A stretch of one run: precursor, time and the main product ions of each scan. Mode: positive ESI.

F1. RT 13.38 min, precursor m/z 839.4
839.4	100
333.0	9
355.8	9
141.0	8
385.8	8
159.0	8
239.2	8
839.3	8
158.8	8
304.0	8

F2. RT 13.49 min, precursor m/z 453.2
453.2	100
239.2	14
451.3	7
451.1	7
311.2	6
145.9	6
181.1	5
119.1	5
191.1	5
135.1	5

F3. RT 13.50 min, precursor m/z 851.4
437.2	100
438.2	35
439.2	11
173.4	5
56.4	5
303.1	4
469.0	4
172.1	4
210.7	4
437.5	4

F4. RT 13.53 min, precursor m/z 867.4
453.2	100
454.2	26
455.2	11
456.2	5

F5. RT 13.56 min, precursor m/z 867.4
453.2	100
454.2	23
455.2	12
456.2	6
437.2	4
406.0	4
122.6	3

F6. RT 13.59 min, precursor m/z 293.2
293.2	100
129.0	10
275.4	9
279.6	9
160.1	8
250.9	8
155.9	8
80.8	7
251.2	7
118.0	7

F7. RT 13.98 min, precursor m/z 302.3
302.3	100
280.9	69
286.7	62
179.0	55
300.2	55
106.1	49
221.6	47
253.1	47
231.6	45
262.5	45

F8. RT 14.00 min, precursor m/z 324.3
324.2	100
243.9	14
96.0	11
324.2	9
111.4	9
293.9	9
159.0	9
322.3	9
322.2	9
258.5	9

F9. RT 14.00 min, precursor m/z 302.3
302.3	100
241.2	40
280.9	30
260.3	22
126.9	21
267.2	21
84.1	20
249.0	20
107.1	20
169.2	20

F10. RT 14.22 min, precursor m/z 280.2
280.2	100
239.2	19
219.2	13
183.9	12
233.1	11
196.9	10
153.8	9
70.7	9
162.6	8
220.1	8

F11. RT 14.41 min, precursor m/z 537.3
537.3	100
527.6	7
259.9	6
255.2	6
199.1	6
210.1	6
298.3	6
402.0	6
454.8	6
509.5	6

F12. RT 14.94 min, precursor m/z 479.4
479.4	100
339.3	18
461.4	12
340.3	11
462.4	9
462.3	8
421.4	7
321.3	7
322.3	6
419.3	6

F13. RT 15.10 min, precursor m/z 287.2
285.2	100
287.2	14
54.2	9
177.0	9
285.3	8
98.7	7
152.0	7
259.1	7
245.9	7
156.1	7

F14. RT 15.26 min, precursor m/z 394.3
394.3	100
394.2	33
298.1	21
392.3	20
342.7	19
356.2	19
55.7	19
155.4	19
123.3	17
326.1	17

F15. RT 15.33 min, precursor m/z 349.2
349.2	100
152.1	6
281.9	6
204.2	5
273.2	5
349.6	5
330.5	5
174.0	4
281.7	4
215.6	4

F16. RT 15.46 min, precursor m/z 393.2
393.2	100
123.1	11
159.1	11
391.3	10
281.2	10
326.9	10
338.1	10
111.1	9
390.3	9
391.1	9

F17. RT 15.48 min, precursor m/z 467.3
467.3	100
467.4	10
465.3	6
302.1	6
162.7	6
465.4	5
355.9	5
263.9	5
328.9	5
425.4	5

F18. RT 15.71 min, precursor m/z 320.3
320.3	100
269.4	11
277.1	11
118.3	10
264.2	10
318.2	10
259.2	9
163.1	9
276.9	9
136.1	9

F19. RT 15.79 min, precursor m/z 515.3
515.3	100
157.0	8
375.7	8
123.3	8
431.0	8
173.1	7
299.1	7
301.1	7
95.1	7
334.8	7

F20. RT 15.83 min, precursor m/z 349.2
349.2	100
294.2	10
184.8	8
199.2	8
245.1	8
289.2	7
297.9	7
308.1	7
57.7	7
207.2	7

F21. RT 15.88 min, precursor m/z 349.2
349.2	100
143.6	3
324.1	3
305.9	3
110.6	3
291.2	3
238.0	3
320.3	3
176.8	3
195.2	3

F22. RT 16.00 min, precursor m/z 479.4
479.4	100
461.4	37
462.4	28
421.4	12
477.4	11
459.4	8
321.3	6
463.4	6
422.4	5
431.1	5

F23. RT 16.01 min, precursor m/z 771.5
771.5	100
214.1	9
408.1	8
212.0	7
343.1	7
769.8	7
490.4	7
753.3	7
288.9	7
323.1	7

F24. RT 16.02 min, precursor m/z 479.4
479.4	100
461.4	44
462.4	11
225.1	8
477.4	7
421.4	7
422.4	6
423.4	4
463.4	4
151.1	4

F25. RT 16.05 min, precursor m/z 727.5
727.5	100
374.3	8
172.1	7
378.3	6
591.1	6
545.8	6
413.5	6
663.4	6
92.3	6
271.1	6

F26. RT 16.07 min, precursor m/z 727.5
727.5	100
136.8	5
138.8	5
562.9	5
170.1	5
291.0	4
251.8	4
510.7	4
517.3	4
182.1	4

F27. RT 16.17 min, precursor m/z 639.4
639.4	100
553.3	4
614.1	4
259.1	3
524.8	3
317.1	3
544.1	3
96.2	3
206.0	3
131.2	3

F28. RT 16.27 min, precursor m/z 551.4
551.4	100
333.1	4
551.2	4
287.2	3
215.1	3
202.5	3
455.5	3
548.4	3
171.1	3
65.8	3

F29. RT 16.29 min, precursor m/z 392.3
392.3	100
375.3	30
390.3	20
95.0	16
286.0	16
211.2	15
184.9	15
185.1	15
197.1	15
249.2	15

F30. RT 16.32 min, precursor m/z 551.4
551.4	100
425.2	5
465.2	5
155.1	5
243.1	5
280.5	4
351.2	3
183.1	3
154.1	3
171.1	3

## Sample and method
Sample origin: Peltigera hymenina (lichen)
Instrument: maXis
Extract: 50:50 acetonitrile/water
Method: UHPLC C18, Maxis Q-TOF, positive ESI
Material: lichen surface scrape
Data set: Peltigera sp Lichen Average Surface Scrape
Accession: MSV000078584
